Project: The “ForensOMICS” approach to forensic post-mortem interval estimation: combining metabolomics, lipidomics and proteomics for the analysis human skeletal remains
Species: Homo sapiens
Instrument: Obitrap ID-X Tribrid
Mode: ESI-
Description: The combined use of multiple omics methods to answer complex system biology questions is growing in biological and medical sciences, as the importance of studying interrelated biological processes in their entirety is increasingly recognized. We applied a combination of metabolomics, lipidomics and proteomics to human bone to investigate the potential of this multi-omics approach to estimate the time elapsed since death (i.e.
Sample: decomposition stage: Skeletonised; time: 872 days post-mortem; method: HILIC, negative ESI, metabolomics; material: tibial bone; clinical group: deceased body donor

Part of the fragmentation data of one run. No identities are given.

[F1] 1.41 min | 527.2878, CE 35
| Mass | Height |
| :-: | :-: |
| 514.622 | 185 |
| 492.326 | 193 |
| 481.281 | 420 |
| 432.772 | 183 |
| 402.679 | 185 |
| 391.232 | 999 |
| 390.890 | 390 |
| 322.903 | 622 |
| 322.843 | 325 |
| 291.713 | 173 |
| 286.002 | 203 |
| 254.916 | 946 |
| 220.203 | 174 |
| 186.929 | 598 |
| 166.817 | 186 |
| 115.868 | 174 |
| 78.943 | 190 |

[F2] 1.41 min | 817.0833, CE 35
| Mass | Height |
| :-: | :-: |
| 817.084 | 431 |
| 556.880 | 295 |
| 536.773 | 254 |
| 497.089 | 435 |
| 409.796 | 209 |
| 377.064 | 432 |
| 257.044 | 999 |
| 233.093 | 211 |
| 137.024 | 328 |
| 112.985 | 174 |
| 94.895 | 142 |
| 90.075 | 124 |

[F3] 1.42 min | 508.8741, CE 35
| Mass | Height |
| :-: | :-: |
| 506.291 | 236 |
| 381.157 | 250 |
| 304.913 | 999 |
| 268.801 | 211 |
| 174.955 | 680 |
| 111.991 | 247 |
| 87.899 | 228 |
| 78.103 | 210 |

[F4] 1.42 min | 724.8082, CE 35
| Mass | Height |
| :-: | :-: |
| 470.097 | 562 |
| 384.875 | 990 |
| 316.889 | 594 |
| 248.900 | 999 |

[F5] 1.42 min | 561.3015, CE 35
| Mass | Height |
| :-: | :-: |
| 238.726 | 978 |
| 208.187 | 867 |
| 139.822 | 875 |
| 112.985 | 999 |

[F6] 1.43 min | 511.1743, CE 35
| Mass | Height |
| :-: | :-: |
| 465.169 | 702 |
| 355.846 | 160 |
| 333.072 | 999 |
| 325.181 | 130 |
| 315.062 | 156 |
| 269.058 | 132 |
| 238.870 | 132 |
| 228.014 | 128 |
| 136.006 | 118 |
| 112.985 | 156 |
| 102.956 | 330 |

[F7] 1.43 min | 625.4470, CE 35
| Mass | Height |
| :-: | :-: |
| 562.644 | 397 |
| 447.158 | 556 |
| 399.218 | 426 |
| 372.367 | 371 |
| 322.893 | 402 |
| 315.061 | 626 |
| 293.175 | 887 |
| 269.890 | 410 |
| 236.104 | 999 |
| 221.154 | 465 |
| 198.872 | 353 |
| 192.073 | 355 |
| 173.132 | 389 |
| 158.975 | 554 |
| 111.075 | 354 |
| 105.907 | 360 |
| 78.887 | 388 |

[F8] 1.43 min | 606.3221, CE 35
| Mass | Height |
| :-: | :-: |
| 461.122 | 553 |
| 457.278 | 655 |
| 424.678 | 545 |
| 391.359 | 602 |
| 391.321 | 689 |
| 346.159 | 545 |
| 237.844 | 553 |
| 158.975 | 999 |
| 155.961 | 566 |
| 129.975 | 746 |
| 115.920 | 658 |
| 101.933 | 639 |
| 91.924 | 557 |

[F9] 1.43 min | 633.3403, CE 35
| Mass | Height |
| :-: | :-: |
| 215.981 | 973 |
| 208.215 | 999 |
| 138.920 | 857 |
| 97.926 | 802 |

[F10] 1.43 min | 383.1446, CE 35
| Mass | Height |
| :-: | :-: |
| 338.351 | 421 |
| 118.970 | 422 |
| 118.075 | 439 |
| 105.996 | 439 |
| 84.009 | 999 |

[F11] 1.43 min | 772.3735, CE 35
| Mass | Height |
| :-: | :-: |
| 726.477 | 703 |
| 594.378 | 999 |
| 555.616 | 432 |
| 485.193 | 462 |
| 326.301 | 458 |
| 311.315 | 448 |
| 262.780 | 430 |
| 241.911 | 427 |
| 183.916 | 392 |
| 176.093 | 376 |
| 158.975 | 681 |
| 131.991 | 358 |
| 115.920 | 479 |
| 110.004 | 320 |
| 108.856 | 271 |
| 100.933 | 687 |
| 94.065 | 233 |

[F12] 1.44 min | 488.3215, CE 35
| Mass | Height |
| :-: | :-: |
| 454.924 | 999 |
| 368.428 | 829 |
| 326.343 | 758 |
| 158.830 | 750 |
| 157.092 | 796 |
| 86.881 | 818 |

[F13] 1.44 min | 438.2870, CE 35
| Mass | Height |
| :-: | :-: |
| 421.352 | 999 |
| 337.148 | 919 |
| 334.780 | 923 |
| 246.148 | 803 |
| 204.905 | 838 |
| 92.864 | 834 |
| 79.884 | 822 |

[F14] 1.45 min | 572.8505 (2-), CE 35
| Mass | Height |
| :-: | :-: |
| 1002.238 | 124 |
| 985.399 | 144 |
| 762.222 | 115 |
| 727.575 | 139 |
| 618.351 | 118 |
| 526.336 | 400 |
| 508.331 | 150 |
| 480.295 | 163 |
| 450.654 | 113 |
| 438.474 | 147 |
| 370.877 | 111 |
| 333.227 | 111 |
| 306.006 | 110 |
| 281.602 | 101 |
| 272.706 | 109 |
| 271.109 | 103 |
| 259.107 | 116 |
| 207.360 | 99 |
| 173.565 | 96 |
| 173.408 | 999 |
| 173.399 | 221 |
| 168.038 | 95 |

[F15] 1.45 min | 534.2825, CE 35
| Mass | Height |
| :-: | :-: |
| 470.210 | 999 |
| 393.892 | 841 |
| 189.144 | 739 |
| 183.847 | 790 |
| 132.087 | 728 |
| 131.159 | 772 |

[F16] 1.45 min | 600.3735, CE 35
| Mass | Height |
| :-: | :-: |
| 554.369 | 999 |
| 363.854 | 844 |
| 235.053 | 870 |
| 187.918 | 820 |
| 177.893 | 749 |
| 154.073 | 707 |
| 148.184 | 749 |
| 123.955 | 836 |

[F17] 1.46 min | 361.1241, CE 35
| Mass | Height |
| :-: | :-: |
| 327.920 | 87 |
| 295.997 | 82 |
| 208.087 | 69 |
| 155.069 | 78 |
| 61.988 | 999 |

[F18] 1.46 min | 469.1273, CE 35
| Mass | Height |
| :-: | :-: |
| 423.122 | 733 |
| 366.801 | 306 |
| 333.072 | 999 |
| 315.060 | 416 |
| 274.842 | 306 |
| 258.030 | 289 |
| 254.909 | 311 |
| 227.030 | 304 |
| 152.000 | 237 |
| 125.929 | 240 |
| 108.906 | 251 |

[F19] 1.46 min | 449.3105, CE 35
| Mass | Height |
| :-: | :-: |
| 231.197 | 668 |
| 194.996 | 606 |
| 184.206 | 715 |
| 147.185 | 556 |
| 119.034 | 999 |

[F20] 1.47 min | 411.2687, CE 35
| Mass | Height |
| :-: | :-: |
| 341.842 | 999 |
| 334.327 | 881 |
| 268.018 | 752 |
| 239.124 | 871 |
| 218.231 | 875 |
| 196.069 | 807 |
| 154.033 | 954 |
| 144.044 | 778 |

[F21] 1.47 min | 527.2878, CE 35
| Mass | Height |
| :-: | :-: |
| 481.281 | 468 |
| 411.346 | 147 |
| 391.233 | 999 |
| 322.902 | 268 |
| 284.863 | 153 |
| 275.309 | 146 |
| 254.916 | 573 |
| 186.928 | 463 |
| 162.845 | 137 |

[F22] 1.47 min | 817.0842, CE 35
| Mass | Height |
| :-: | :-: |
| 759.518 | 585 |
| 725.013 | 728 |
| 555.821 | 682 |
| 390.737 | 552 |
| 377.066 | 999 |
| 369.867 | 575 |
| 297.166 | 503 |
| 257.044 | 796 |
| 122.906 | 422 |
| 97.935 | 346 |

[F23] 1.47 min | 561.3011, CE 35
| Mass | Height |
| :-: | :-: |
| 532.698 | 910 |
| 174.954 | 999 |
| 142.080 | 805 |
| 119.926 | 830 |

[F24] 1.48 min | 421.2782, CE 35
| Mass | Height |
| :-: | :-: |
| 396.374 | 86 |
| 375.274 | 188 |
| 357.282 | 341 |
| 313.897 | 79 |
| 281.790 | 76 |
| 265.780 | 68 |
| 238.880 | 74 |
| 215.111 | 83 |
| 208.760 | 70 |
| 182.224 | 71 |
| 168.018 | 77 |
| 89.024 | 999 |

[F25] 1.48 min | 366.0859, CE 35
| Mass | Height |
| :-: | :-: |
| 366.086 | 181 |
| 322.096 | 236 |
| 223.390 | 135 |
| 187.630 | 141 |
| 173.405 | 999 |
| 157.811 | 155 |
| 147.332 | 243 |
| 147.323 | 180 |
| 147.314 | 642 |
| 147.304 | 321 |
| 147.295 | 181 |
| 147.268 | 132 |
| 130.743 | 155 |
| 114.427 | 138 |
| 103.498 | 133 |
| 79.398 | 168 |

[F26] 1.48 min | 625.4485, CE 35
| Mass | Height |
| :-: | :-: |
| 509.013 | 155 |
| 462.276 | 187 |
| 352.916 | 153 |
| 315.061 | 201 |
| 293.175 | 999 |
| 236.104 | 955 |
| 221.154 | 796 |
| 220.146 | 178 |
| 180.864 | 151 |
| 112.985 | 168 |
| 80.014 | 167 |

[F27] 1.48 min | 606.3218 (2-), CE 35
| Mass | Height |
| :-: | :-: |
| 1183.289 | 153 |
| 944.644 | 121 |
| 693.209 | 147 |
| 593.186 | 156 |
| 560.229 | 123 |
| 515.461 | 136 |
| 500.991 | 155 |
| 480.294 | 229 |
| 449.383 | 133 |
| 284.140 | 153 |
| 200.559 | 115 |
| 178.219 | 105 |
| 173.409 | 999 |
| 173.400 | 309 |
| 164.035 | 106 |
| 163.004 | 121 |
| 159.480 | 100 |
| 151.432 | 97 |
| 139.725 | 103 |
| 136.433 | 85 |
| 132.264 | 102 |

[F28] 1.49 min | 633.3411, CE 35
| Mass | Height |
| :-: | :-: |
| 547.804 | 763 |
| 331.855 | 790 |
| 301.236 | 999 |
| 233.927 | 824 |
| 113.994 | 654 |

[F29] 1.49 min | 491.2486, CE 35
| Mass | Height |
| :-: | :-: |
| 466.945 | 50 |
| 398.695 | 50 |
| 339.133 | 53 |
| 331.267 | 102 |
| 262.184 | 61 |
| 192.190 | 48 |
| 158.975 | 843 |
| 136.179 | 46 |
| 115.920 | 436 |
| 102.012 | 54 |
| 100.933 | 999 |

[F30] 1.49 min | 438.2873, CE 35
| Mass | Height |
| :-: | :-: |
| 387.418 | 999 |
| 365.829 | 927 |
| 215.046 | 836 |
| 186.095 | 803 |
| 139.006 | 856 |
| 86.106 | 819 |
| 73.874 | 743 |

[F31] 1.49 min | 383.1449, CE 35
| Mass | Height |
| :-: | :-: |
| 301.214 | 869 |
| 276.209 | 886 |
| 258.181 | 926 |
| 149.863 | 911 |
| 103.862 | 779 |
| 93.916 | 851 |
| 91.901 | 843 |
| 84.008 | 999 |
| 66.992 | 771 |

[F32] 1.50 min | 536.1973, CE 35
| Mass | Height |
| :-: | :-: |
| 490.192 | 389 |
| 358.096 | 999 |
| 225.998 | 547 |
| 225.885 | 374 |
| 173.006 | 329 |
| 130.871 | 338 |
| 112.929 | 363 |
| 105.865 | 352 |

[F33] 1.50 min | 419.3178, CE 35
| Mass | Height |
| :-: | :-: |
| 376.106 | 667 |
| 252.254 | 240 |
| 244.009 | 999 |
| 208.219 | 243 |
| 182.103 | 220 |
| 140.013 | 214 |
| 125.993 | 249 |
| 89.024 | 440 |
| 87.105 | 217 |

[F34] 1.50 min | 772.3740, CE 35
| Mass | Height |
| :-: | :-: |
| 719.624 | 497 |
| 658.249 | 602 |
| 594.379 | 575 |
| 158.974 | 999 |
| 158.101 | 373 |
| 134.138 | 334 |
| 100.933 | 521 |
| 97.855 | 226 |
| 94.118 | 207 |

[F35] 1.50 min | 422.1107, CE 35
| Mass | Height |
| :-: | :-: |
| 415.461 | 474 |
| 258.786 | 448 |
| 244.008 | 999 |
| 235.297 | 467 |
| 200.208 | 492 |
| 84.924 | 483 |
| 75.047 | 444 |

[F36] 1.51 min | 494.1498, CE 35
| Mass | Height |
| :-: | :-: |
| 335.732 | 954 |
| 114.885 | 951 |
| 114.061 | 905 |
| 109.135 | 999 |

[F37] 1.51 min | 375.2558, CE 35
| Mass | Height |
| :-: | :-: |
| 352.670 | 537 |
| 289.812 | 554 |
| 107.135 | 681 |
| 102.956 | 999 |
| 87.861 | 547 |

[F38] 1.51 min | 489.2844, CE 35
| Mass | Height |
| :-: | :-: |
| 471.685 | 34 |
| 470.277 | 31 |
| 416.183 | 32 |
| 365.833 | 30 |
| 331.144 | 31 |
| 324.864 | 31 |
| 213.065 | 30 |
| 201.785 | 26 |
| 188.935 | 25 |
| 122.049 | 28 |
| 112.985 | 999 |
| 92.901 | 27 |
| 77.955 | 26 |
| 68.995 | 277 |

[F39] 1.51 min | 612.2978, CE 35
| Mass | Height |
| :-: | :-: |
| 496.386 | 238 |
| 246.240 | 253 |
| 219.809 | 198 |
| 203.848 | 213 |
| 190.244 | 182 |
| 183.837 | 211 |
| 174.992 | 213 |
| 115.847 | 179 |
| 112.985 | 999 |
| 99.128 | 180 |

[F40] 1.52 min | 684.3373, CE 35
| Mass | Height |
| :-: | :-: |
| 599.562 | 160 |
| 542.362 | 183 |
| 482.943 | 158 |
| 251.224 | 138 |
| 158.141 | 144 |
| 152.013 | 129 |
| 146.087 | 138 |
| 112.985 | 999 |

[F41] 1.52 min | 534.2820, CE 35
| Mass | Height |
| :-: | :-: |
| 397.238 | 999 |
| 272.841 | 934 |
| 245.875 | 982 |
| 235.297 | 919 |
| 200.955 | 923 |
| 181.843 | 936 |
| 143.113 | 962 |
| 76.023 | 867 |

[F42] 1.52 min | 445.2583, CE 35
| Mass | Height |
| :-: | :-: |
| 173.405 | 38 |
| 112.985 | 999 |
| 68.995 | 342 |

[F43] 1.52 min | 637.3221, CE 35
| Mass | Height |
| :-: | :-: |
| 602.261 | 171 |
| 485.458 | 155 |
| 445.546 | 170 |
| 112.985 | 999 |

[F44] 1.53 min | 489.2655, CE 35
| Mass | Height |
| :-: | :-: |
| 381.762 | 30 |
| 294.983 | 30 |
| 269.950 | 32 |
| 155.824 | 32 |
| 112.985 | 999 |
| 110.915 | 31 |
| 68.995 | 268 |

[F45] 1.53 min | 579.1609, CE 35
| Mass | Height |
| :-: | :-: |
| 430.231 | 364 |
| 256.790 | 331 |
| 189.831 | 363 |
| 153.197 | 377 |
| 115.951 | 367 |
| 112.985 | 999 |

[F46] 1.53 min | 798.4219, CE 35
| Mass | Height |
| :-: | :-: |
| 640.099 | 874 |
| 505.233 | 906 |
| 475.763 | 795 |
| 472.945 | 755 |
| 431.029 | 999 |
| 427.368 | 878 |
| 151.926 | 792 |
| 132.831 | 818 |
| 116.923 | 658 |
| 112.985 | 801 |

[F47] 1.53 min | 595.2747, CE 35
| Mass | Height |
| :-: | :-: |
| 535.160 | 369 |
| 332.825 | 324 |
| 296.968 | 327 |
| 273.742 | 455 |
| 219.025 | 324 |
| 216.067 | 376 |
| 204.208 | 353 |
| 179.081 | 328 |
| 176.932 | 351 |
| 137.925 | 344 |
| 112.985 | 999 |
| 78.097 | 358 |

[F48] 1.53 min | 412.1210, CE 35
| Mass | Height |
| :-: | :-: |
| 387.786 | 48 |
| 203.095 | 49 |
| 113.988 | 67 |
| 112.985 | 999 |
| 98.018 | 47 |
| 68.995 | 390 |
| 68.091 | 50 |

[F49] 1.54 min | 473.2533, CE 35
| Mass | Height |
| :-: | :-: |
| 434.474 | 59 |
| 400.252 | 47 |
| 112.985 | 999 |
| 75.016 | 50 |
| 68.995 | 330 |

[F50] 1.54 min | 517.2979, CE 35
| Mass | Height |
| :-: | :-: |
| 377.073 | 89 |
| 265.030 | 79 |
| 224.024 | 89 |
| 112.985 | 999 |
| 79.085 | 79 |

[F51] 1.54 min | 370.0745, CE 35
| Mass | Height |
| :-: | :-: |
| 321.916 | 50 |
| 120.151 | 51 |
| 112.985 | 999 |
| 108.035 | 48 |
| 91.124 | 46 |
| 68.995 | 482 |

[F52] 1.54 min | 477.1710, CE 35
| Mass | Height |
| :-: | :-: |
| 477.170 | 999 |
| 324.854 | 102 |
| 309.265 | 103 |
| 302.991 | 118 |
| 274.092 | 197 |
| 204.964 | 111 |
| 77.981 | 107 |

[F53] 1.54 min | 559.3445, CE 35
| Mass | Height |
| :-: | :-: |
| 375.386 | 139 |
| 160.117 | 148 |
| 112.985 | 999 |
| 110.968 | 138 |
| 96.989 | 126 |
| 95.942 | 121 |
| 94.887 | 117 |
| 83.025 | 129 |

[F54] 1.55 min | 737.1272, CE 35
| Mass | Height |
| :-: | :-: |
| 497.086 | 804 |
| 493.299 | 138 |
| 377.065 | 589 |
| 349.691 | 135 |
| 344.219 | 136 |
| 315.031 | 138 |
| 312.323 | 178 |
| 277.908 | 150 |
| 260.888 | 133 |
| 257.044 | 999 |
| 170.026 | 109 |
| 168.987 | 115 |
| 152.920 | 118 |
| 137.024 | 684 |
| 105.099 | 86 |
| 94.115 | 92 |

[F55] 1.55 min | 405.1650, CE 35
| Mass | Height |
| :-: | :-: |
| 345.108 | 137 |
| 331.266 | 625 |
| 257.128 | 999 |
| 242.105 | 168 |
| 237.123 | 76 |
| 184.943 | 86 |
| 112.985 | 81 |

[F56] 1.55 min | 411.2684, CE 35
| Mass | Height |
| :-: | :-: |
| 297.055 | 531 |
| 279.048 | 520 |
| 255.768 | 455 |
| 182.214 | 541 |
| 157.038 | 539 |
| 139.970 | 515 |
| 113.885 | 527 |
| 112.985 | 999 |
| 78.918 | 604 |

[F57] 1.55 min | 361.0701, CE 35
| Mass | Height |
| :-: | :-: |
| 361.070 | 681 |
| 343.060 | 999 |
| 253.945 | 131 |
| 168.888 | 112 |
| 163.002 | 150 |
| 126.905 | 133 |
| 117.835 | 107 |
| 112.985 | 237 |
| 94.003 | 107 |
| 68.995 | 126 |
| 66.010 | 122 |
| 61.988 | 473 |

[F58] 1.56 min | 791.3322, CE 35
| Mass | Height |
| :-: | :-: |
| 673.594 | 999 |
| 545.466 | 932 |
| 522.584 | 936 |
| 355.839 | 842 |
| 254.750 | 901 |
| 190.169 | 804 |
| 172.210 | 733 |
| 103.039 | 707 |

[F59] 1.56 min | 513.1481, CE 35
| Mass | Height |
| :-: | :-: |
| 477.171 | 999 |
| 390.443 | 95 |
| 193.090 | 106 |
| 113.092 | 86 |
| 112.985 | 90 |
| 77.933 | 99 |

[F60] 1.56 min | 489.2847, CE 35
| Mass | Height |
| :-: | :-: |
| 275.957 | 52 |
| 145.069 | 58 |
| 134.152 | 53 |
| 112.985 | 999 |
| 68.995 | 339 |
